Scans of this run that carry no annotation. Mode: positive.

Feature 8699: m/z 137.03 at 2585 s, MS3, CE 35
{[67.0599,70], [95.0627,83], [109.0659,1000], [119.2539,37], [122.1955,81]}

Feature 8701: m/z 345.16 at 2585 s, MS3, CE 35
{[127.0239,61], [155.0512,15], [164.9523,249], [182.9587,1000], [199.1936,21], [201.0051,500], [212.8302,30], [245.4222,23], [272.8233,63], [278.3033,160], [278.9628,109], [290.9339,900], [308.8873,942], [327.1154,385]}

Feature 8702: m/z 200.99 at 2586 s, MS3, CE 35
{[124.9850,15], [164.9418,46], [183.0012,1000]}

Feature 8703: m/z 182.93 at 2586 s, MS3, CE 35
{[100.9098,111], [109.3988,230], [119.1292,78], [165.0638,1000]}

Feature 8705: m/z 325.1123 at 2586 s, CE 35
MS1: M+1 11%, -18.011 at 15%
{[127.0192,42], [144.8367,57], [162.8468,126], [178.1134,13], [192.8915,12], [199.0059,20], [212.0948,40], [216.8344,46], [222.7613,69], [224.1806,13], [229.0769,42], [240.1209,25], [240.8720,29], [243.0884,24], [247.0794,38], [253.1072,64], [258.7086,138], [261.0234,19], [265.0058,16], [268.1838,966], [269.2298,602], [271.0751,293], [281.2159,14], [288.3088,258], [289.0483,1000], [307.0556,291], [308.3195,28], [311.3090,12]}

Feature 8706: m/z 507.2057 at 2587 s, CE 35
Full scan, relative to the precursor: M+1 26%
{[180.9725,10], [182.9074,47], [270.7374,49], [278.8069,37], [291.0439,207], [302.9870,18], [308.9831,316], [326.8961,94], [329.0554,14], [345.1669,499], [348.1442,16], [355.0219,18], [380.3138,20], [409.0735,89], [441.4221,24], [453.0626,72], [470.7027,75], [471.3415,43], [489.1386,1000], [490.5165,68]}

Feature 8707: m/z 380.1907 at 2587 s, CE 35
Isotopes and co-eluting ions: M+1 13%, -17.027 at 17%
{[290.2905,18], [345.0508,1000], [371.1799,11]}

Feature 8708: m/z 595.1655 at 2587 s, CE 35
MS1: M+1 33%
{[231.1031,33], [235.1602,41], [271.0872,55], [287.2130,1000], [356.1922,35], [414.2991,61], [431.9938,75], [433.0311,359], [446.3405,59], [447.9186,79], [449.0836,922], [463.3590,50], [466.0686,40], [485.5324,43], [502.1386,46], [504.3712,73], [505.9919,78], [523.4576,29], [532.2486,42], [535.2608,25], [540.7211,49], [541.5517,30], [549.3658,27], [559.3359,180], [565.2591,39], [569.3244,25], [576.2090,53], [577.3368,333]}

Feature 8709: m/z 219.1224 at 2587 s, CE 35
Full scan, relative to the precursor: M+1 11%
{[182.9587,93], [200.9163,1000], [210.0260,13]}

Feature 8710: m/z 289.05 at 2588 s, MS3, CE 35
{[198.9991,300], [225.4558,1000], [253.0556,304], [271.0410,699]}

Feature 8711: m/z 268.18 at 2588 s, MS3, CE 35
{[212.1904,1000], [252.0077,141]}

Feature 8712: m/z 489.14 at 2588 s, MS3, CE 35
{[279.0994,101], [291.6058,109], [309.1932,296], [326.9658,158], [345.2478,169], [381.2179,125], [405.1586,92], [423.3037,42], [429.4398,33], [436.2982,97], [441.2501,623], [445.1588,105], [453.2378,180], [458.3333,31], [471.2300,1000], [472.2374,101]}

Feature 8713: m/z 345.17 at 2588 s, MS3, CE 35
{[126.8292,104], [136.6709,80], [150.3793,121], [165.1872,164], [183.1218,291], [200.8684,128], [278.8016,548], [290.8969,281], [327.3318,1000]}

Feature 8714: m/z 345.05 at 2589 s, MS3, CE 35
{[119.0100,82], [127.1075,52], [147.0260,18], [164.9452,265], [182.9048,1000], [200.9222,652], [207.0399,15], [261.0800,17], [273.0682,44], [278.5393,420], [279.1807,85], [290.8898,702], [308.8602,516], [309.5143,32], [327.1843,336]}

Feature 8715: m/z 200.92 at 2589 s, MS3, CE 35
{[163.4309,40], [172.9999,17], [183.0874,1000]}

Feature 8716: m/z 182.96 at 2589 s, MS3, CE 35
{[137.0951,399], [164.9667,1000]}

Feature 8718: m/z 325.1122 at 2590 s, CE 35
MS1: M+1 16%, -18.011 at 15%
{[126.9735,55], [144.9069,45], [149.0871,20], [162.8716,120], [176.1293,15], [178.0668,36], [199.1074,18], [210.8562,22], [221.1637,15], [222.8760,49], [229.0561,17], [240.9612,32], [250.2117,15], [252.9937,66], [258.2265,51], [258.9099,74], [265.1382,25], [268.2603,443], [269.2018,515], [271.0921,218], [277.1840,21], [279.1377,58], [287.9188,42], [288.9570,1000], [307.1589,194], [308.3583,21], [310.2426,20], [316.2294,15]}

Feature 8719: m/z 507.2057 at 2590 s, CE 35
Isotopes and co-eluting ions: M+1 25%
{[182.9521,37], [245.1945,16], [255.8531,14], [266.2306,28], [279.0054,32], [281.0378,25], [291.0656,187], [309.0852,462], [327.0965,132], [328.3552,29], [345.0672,550], [347.2192,22], [362.8030,19], [389.2438,15], [413.9721,35], [416.9259,22], [421.3185,20], [423.3919,22], [434.9663,28], [441.2191,73], [453.2286,142], [460.4713,17], [471.1905,250], [479.0429,15], [488.4645,98], [489.1886,1000], [490.3240,47], [498.3539,59]}

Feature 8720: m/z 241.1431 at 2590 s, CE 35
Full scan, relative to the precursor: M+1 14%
{[94.8884,135], [110.0644,55], [111.0616,82], [122.9691,64], [128.1261,96], [134.9865,65], [136.0951,250], [136.9468,242], [138.0831,622], [160.1476,222], [164.0796,196], [165.9657,210], [167.8309,215], [177.1607,238], [178.0330,349], [178.9561,220], [180.1416,340], [181.8327,162], [188.1336,188], [194.9847,157], [196.1190,741], [198.2197,215], [206.1495,454], [210.0463,55], [214.0188,108], [224.1319,1000], [225.1032,58], [227.1387,53]}

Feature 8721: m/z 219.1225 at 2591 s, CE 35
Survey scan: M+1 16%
{[182.9909,93], [200.9227,1000], [210.1897,19]}

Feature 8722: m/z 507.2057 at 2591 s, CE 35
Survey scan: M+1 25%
{[152.9737,41], [185.1231,37], [203.0416,206], [281.2623,42], [283.2590,72], [285.0374,44], [308.8822,52], [311.2437,487], [317.1379,77], [318.2813,29], [329.2505,304], [344.8077,36], [346.2076,169], [347.0662,682], [364.6620,29], [388.8253,74], [400.1716,72], [419.3518,136], [445.1390,129], [449.2097,44], [455.0853,154], [456.4805,44], [465.3344,25], [466.6694,153], [471.1774,35], [473.1522,351], [491.3673,1000], [500.4118,168]}

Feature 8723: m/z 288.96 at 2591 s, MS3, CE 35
{[127.0118,260], [197.9254,456], [211.0665,1000], [214.9725,328], [241.0204,370], [242.9673,825], [271.1504,617]}

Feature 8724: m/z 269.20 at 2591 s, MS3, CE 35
{[90.9058,18], [146.9558,18], [197.3085,20], [212.2852,441], [213.1425,1000], [253.1656,30], [253.9433,33]}

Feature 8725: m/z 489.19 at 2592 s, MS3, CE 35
{[233.0146,154], [279.2103,89], [281.3212,86], [300.3801,97], [309.3704,43], [327.3607,43], [345.1830,241], [381.2482,164], [399.1895,47], [441.2548,547], [446.1561,82], [453.1132,135], [471.0165,1000]}

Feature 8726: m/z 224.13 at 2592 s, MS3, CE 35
{[134.9562,617], [136.1333,822], [140.3322,665], [147.9220,389], [149.2205,296], [163.1473,583], [163.9053,795], [176.9396,549], [177.7238,1000]}

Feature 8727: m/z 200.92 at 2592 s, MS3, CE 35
{[144.7133,26], [165.1197,63], [183.0395,1000], [186.0011,13]}

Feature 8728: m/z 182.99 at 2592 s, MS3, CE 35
{[119.0476,83], [137.0097,188], [165.0603,1000]}

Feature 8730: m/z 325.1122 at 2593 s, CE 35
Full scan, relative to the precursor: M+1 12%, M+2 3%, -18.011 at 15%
{[126.9296,31], [144.8313,59], [162.8956,108], [176.0618,24], [177.9976,58], [183.9991,22], [198.9899,55], [212.1446,41], [213.0281,32], [217.0475,18], [222.7617,33], [228.8839,19], [230.7615,22], [236.2412,18], [252.8051,102], [259.2483,37], [261.0867,21], [267.3354,24], [268.1718,1000], [269.1422,641], [271.0184,203], [279.0464,37], [286.2885,32], [289.0306,964], [306.2542,49], [307.0797,238], [309.8074,26], [311.3212,97]}

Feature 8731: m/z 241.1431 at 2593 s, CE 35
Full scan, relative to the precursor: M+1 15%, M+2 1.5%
{[96.0070,20], [110.0722,53], [136.1084,74], [137.1310,133], [138.1184,176], [140.0617,44], [149.0595,27], [150.0772,42], [153.0005,33], [154.1458,83], [160.1142,19], [164.1047,44], [165.9664,25], [168.0571,116], [169.0781,27], [171.0454,20], [178.1086,171], [180.1086,293], [181.0964,31], [182.0429,41], [188.1564,71], [196.0336,267], [198.0370,208], [206.1520,176], [214.1927,101], [220.0698,51], [224.1730,1000], [225.2045,28]}

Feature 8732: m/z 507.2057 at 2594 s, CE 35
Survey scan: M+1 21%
{[182.9793,57], [277.9755,20], [279.1924,37], [281.0176,35], [291.0528,99], [299.7943,31], [309.1429,338], [327.2518,262], [336.3776,34], [344.2808,45], [345.2030,533], [354.3082,36], [377.7501,39], [394.1292,29], [405.1905,17], [417.2840,14], [418.2749,36], [423.3502,27], [435.2661,32], [441.4312,95], [443.2571,15], [453.2394,67], [461.4146,18], [471.1089,249], [488.5670,194], [489.3044,1000], [490.0064,24], [498.0280,34]}

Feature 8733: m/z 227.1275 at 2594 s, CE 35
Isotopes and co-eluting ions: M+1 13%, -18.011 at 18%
{[85.0044,28], [142.9557,16], [149.0279,16], [163.1626,21], [167.0162,43], [191.1254,362], [209.1058,1000]}

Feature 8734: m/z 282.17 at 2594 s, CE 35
{[143.1289,80], [146.1230,210], [166.8806,154], [191.2059,198], [192.0838,288], [208.0548,197], [216.0918,112], [223.2639,228], [233.1964,92], [233.9111,111], [236.8230,117], [241.0060,728], [254.2616,230], [264.2251,1000], [264.8690,295]}

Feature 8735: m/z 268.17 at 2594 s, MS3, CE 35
{[212.1006,1000], [213.1485,38], [252.2517,78]}

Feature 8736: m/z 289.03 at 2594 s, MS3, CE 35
{[121.0481,136], [207.2957,219], [243.4607,274], [252.9667,1000], [271.2986,286]}

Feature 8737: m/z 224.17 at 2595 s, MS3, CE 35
{[83.9993,97], [150.2315,96], [161.9902,340], [164.0858,484], [166.1517,62], [179.1046,48], [181.5191,497], [182.3485,96], [188.1035,273], [194.1626,213], [206.2325,1000]}

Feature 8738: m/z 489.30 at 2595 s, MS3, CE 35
{[260.8828,27], [263.1949,48], [281.0355,103], [293.4380,98], [309.2034,333], [327.1347,423], [345.3196,94], [354.9142,64], [387.0869,128], [405.3333,87], [407.2320,137], [415.6565,245], [423.3268,240], [435.1759,138], [441.1114,1000], [453.2000,625], [471.2318,719], [472.3638,50]}

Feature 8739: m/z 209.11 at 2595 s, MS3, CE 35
{[119.0105,11], [129.0019,22], [130.7620,22], [145.0759,103], [147.1625,17], [148.9784,142], [162.2323,22], [163.0157,67], [164.9814,31], [166.9314,38], [172.9950,53], [191.1168,1000]}

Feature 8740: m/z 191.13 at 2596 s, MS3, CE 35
{[90.8882,53], [111.0666,58], [118.9939,181], [129.0829,18], [131.1472,51], [145.0779,791], [147.1876,115], [149.0417,1000], [155.1477,55], [163.0644,627], [173.0150,847]}

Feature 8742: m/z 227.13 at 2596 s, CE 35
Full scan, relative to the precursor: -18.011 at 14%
{[84.9037,28], [120.9673,11], [125.0716,11], [145.0661,14], [148.9827,25], [162.8437,28], [167.0837,44], [179.0988,13], [191.1719,450], [209.1226,1000]}

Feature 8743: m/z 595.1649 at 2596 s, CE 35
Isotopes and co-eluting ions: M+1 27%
{[287.2065,699], [288.0745,1000], [295.8774,63], [319.3224,25], [329.2230,83], [365.2037,46], [373.1129,33], [395.4056,27], [398.3975,41], [416.1896,139], [431.6563,29], [433.7111,130], [434.5009,47], [448.4088,29], [449.1549,55], [450.2609,117], [470.4176,49], [475.7324,45], [499.0359,34], [505.5173,108], [506.2917,137], [512.6890,36], [519.3002,23], [550.5933,66], [560.0244,68], [562.2640,30], [577.2835,232], [578.3288,327]}

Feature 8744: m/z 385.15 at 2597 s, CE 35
{[183.1729,12], [185.1685,76], [223.1223,176], [258.9134,48], [265.0219,44], [276.8926,225], [288.9554,14], [295.1220,975], [303.8588,57], [306.9937,53], [311.2123,32], [319.2646,24], [323.3488,11], [325.1237,567], [330.8392,19], [337.2918,29], [342.8320,35], [348.8904,331], [367.2247,1000], [368.2459,39]}

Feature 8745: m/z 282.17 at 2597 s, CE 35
{[112.0962,74], [136.0758,66], [149.0139,447], [150.1535,119], [170.8556,51], [173.9558,110], [191.1871,158], [192.0463,1000], [192.9936,108], [194.1013,92], [206.1295,70], [212.1667,206], [219.1194,237], [222.1638,338], [223.1232,690], [225.1896,356], [236.0665,634], [237.0164,225], [239.1861,115], [240.8603,152], [247.2202,121], [254.7206,444], [261.1870,298], [263.7335,735], [265.2609,155], [268.2184,55], [273.0500,830], [273.7887,262]}

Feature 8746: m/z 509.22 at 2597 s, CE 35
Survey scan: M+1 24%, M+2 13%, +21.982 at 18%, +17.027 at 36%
{[184.8952,139], [203.0812,37], [229.8758,39], [232.2385,110], [242.1685,33], [277.0005,72], [282.3067,62], [301.2386,60], [311.1558,1000], [319.0650,67], [329.2880,282], [347.1983,606], [371.4567,42], [378.2596,45], [395.0545,95], [403.3533,115], [422.4938,24], [449.2055,259], [465.0615,53], [468.1911,30], [473.1138,153], [479.1525,52], [481.5675,40], [486.8997,239], [491.1540,890], [492.3461,82]}

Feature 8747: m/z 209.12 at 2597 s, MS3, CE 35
{[119.0717,10], [130.9979,56], [145.1038,143], [147.0141,12], [149.0563,169], [163.0724,105], [165.0368,22], [167.1606,54], [173.0217,18], [191.0565,1000]}

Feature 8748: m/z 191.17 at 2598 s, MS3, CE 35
{[90.9778,37], [98.9063,32], [104.8900,15], [112.8519,18], [119.0096,118], [120.9991,16], [131.1186,157], [132.8972,37], [145.0824,908], [147.1298,106], [149.0808,819], [155.0148,14], [163.0929,935], [173.1014,1000]}

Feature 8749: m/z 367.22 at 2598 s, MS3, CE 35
{[167.2077,27], [223.1183,113], [258.6387,79], [277.1036,39], [288.9822,146], [301.1815,25], [307.4130,193], [318.9159,81], [337.1168,116], [349.1864,1000], [364.2820,89]}

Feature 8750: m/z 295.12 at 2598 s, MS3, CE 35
{[192.5637,48], [231.9804,95], [246.9248,123], [259.1127,250], [264.9520,172], [277.0788,1000]}

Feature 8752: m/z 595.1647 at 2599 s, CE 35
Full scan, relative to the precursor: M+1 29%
{[250.1765,32], [271.1018,38], [287.1094,556], [288.1828,1000], [387.2751,32], [449.0240,226], [450.0261,465], [452.3419,53], [476.3159,112], [505.3123,29], [512.2442,51], [532.6630,25], [577.3272,128], [578.3476,227]}

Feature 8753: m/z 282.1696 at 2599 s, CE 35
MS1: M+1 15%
{[108.0559,34], [145.8305,16], [148.9662,126], [156.0806,60], [176.0607,17], [183.0118,46], [190.0997,21], [192.1372,328], [196.8114,14], [200.0716,58], [201.2080,125], [209.8135,23], [214.9895,19], [219.1758,62], [223.2069,137], [233.1450,15], [236.0226,257], [240.1487,14], [240.9466,65], [245.9402,77], [246.9570,80], [248.9133,108], [251.1774,23], [255.3060,42], [264.0573,1000], [265.0471,93], [273.1150,384]}

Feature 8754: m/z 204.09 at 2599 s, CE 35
{[68.0221,11], [83.9189,15], [95.9137,185], [96.9896,34], [110.0243,22], [113.8891,609], [122.0405,19], [125.8972,232], [126.9431,48], [138.0090,302], [144.0324,169], [145.0165,17], [150.0314,84], [155.9357,247], [162.0655,26], [167.8987,1000], [185.9776,406], [187.0318,22]}

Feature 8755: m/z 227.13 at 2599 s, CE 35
{[84.8683,43], [143.1066,11], [145.1168,16], [149.0254,16], [162.9832,24], [167.0713,53], [191.1056,433], [209.1586,1000]}

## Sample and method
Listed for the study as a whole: food metagenome, blank sample
Acquired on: LTQ-FT (Thermo Fisher Scientific)
Sample: organism: food metagenome; food: Honey
Title: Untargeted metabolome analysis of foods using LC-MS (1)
